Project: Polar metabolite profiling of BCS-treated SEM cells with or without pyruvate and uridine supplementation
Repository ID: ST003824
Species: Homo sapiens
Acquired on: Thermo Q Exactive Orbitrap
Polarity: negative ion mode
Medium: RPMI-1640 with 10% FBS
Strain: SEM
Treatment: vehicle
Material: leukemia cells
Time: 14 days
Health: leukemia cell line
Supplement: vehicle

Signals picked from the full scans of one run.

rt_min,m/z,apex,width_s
3.99,201.997,5.5e5,6
4.01,154.996,1.0e6,18
4.01,156.966,7.1e5,12
4.01,241.974,7.1e5,5
4.01,207.982,6.5e5,7
4.01,155.963,6.0e5,7
4.01,594.978,5.5e5,15
4.04,134.007,1.4e6,13
4.04,261.973,1.1e6,10
4.04,198.986,7.2e5,6
4.05,260.013,5.8e5,9
4.06,200.983,1.1e6,6
4.08,258.018,1.3e6,16
4.11,189.992,1.1e6,21
4.11,824.910,1.1e6,35
4.11,263.972,8.6e5,9
4.13,140.990,6.8e5,12
4.16,153.988,1.2e6,7
4.16,228.997,1.1e6,29
4.16,82.996,5.8e5,6
4.18,263.991,5.6e5,6
4.18,155.989,7.2e5,10
4.21,399.959,5.2e5,13
4.23,350.953,5.8e5,6
4.23,202.987,1.0e6,25
4.23,114.968,1.0e6,16
4.23,176.984,1.0e6,10
4.23,198.985,9.8e5,9
4.25,303.957,5.8e5,10
4.26,180.988,1.3e6,7
4.26,199.990,9.2e5,7
4.26,294.960,8.7e5,13
4.28,278.982,1.0e6,35
4.28,108.003,9.2e5,16
4.28,259.965,8.7e5,6
4.30,138.002,9.3e5,19
4.33,233.976,1.0e6,6
4.38,154.993,1.4e6,10
4.38,88.106,1.0e6,15
4.40,183.971,9.2e5,6
4.40,222.982,9.1e5,7
4.43,134.047,1.2e6,10
4.45,140.990,1.4e6,22
4.45,88.107,1.2e6,7
4.45,78.905,1.1e6,32
4.45,82.996,9.4e5,6
4.47,291.956,1.2e6,10
4.49,350.953,6.8e5,6
4.50,305.978,1.0e6,6
4.52,273.961,6.3e5,12
4.52,138.943,1.0e6,7
4.54,335.016,1.1e6,4
4.55,149.997,1.2e6,9
4.55,275.013,6.6e5,18
4.59,260.013,8.0e5,12
4.60,246.985,1.3e6,4
4.60,176.984,9.6e5,7
4.60,586.992,7.4e5,4
4.62,353.974,1.1e6,11
4.66,261.220,6.9e5,6
4.67,108.003,1.2e6,15
4.67,154.993,1.1e6,15
4.69,228.008,1.1e6,6
4.69,201.996,9.8e5,7
4.71,259.949,4.3e5,9
4.72,229.998,1.3e6,23
4.72,153.988,1.3e6,6
4.72,139.029,9.1e5,10
4.72,263.973,8.1e5,13
4.72,306.840,7.2e5,4
4.74,259.955,6.6e5,9
4.77,241.974,1.3e6,7
4.77,335.016,1.3e6,12
4.79,273.968,1.1e6,12
4.82,198.985,1.1e6,9
4.82,138.942,9.5e5,12
4.82,126.986,8.5e5,6
4.88,260.013,8.7e5,9
4.89,155.989,1.1e6,6
4.89,259.095,8.6e5,12
4.91,155.976,9.6e5,9
4.93,275.013,9.4e5,3
4.96,307.128,8.9e5,15
5.01,88.107,1.4e6,9
5.01,241.974,8.9e5,9
5.01,200.983,8.5e5,6
5.06,215.987,9.6e5,9
5.08,207.982,1.3e6,9
5.08,246.985,1.2e6,16
5.11,139.029,9.6e5,18
5.16,241.974,1.3e6,4
5.21,335.016,1.2e6,18
5.21,173.006,1.2e6,9
5.21,275.013,8.7e5,9
5.23,310.977,9.0e5,11
5.23,108.003,1.1e6,10
5.23,260.969,1.1e6,7
5.23,138.943,1.1e6,7
5.23,286.971,9.5e5,7
5.25,138.002,1.4e6,28
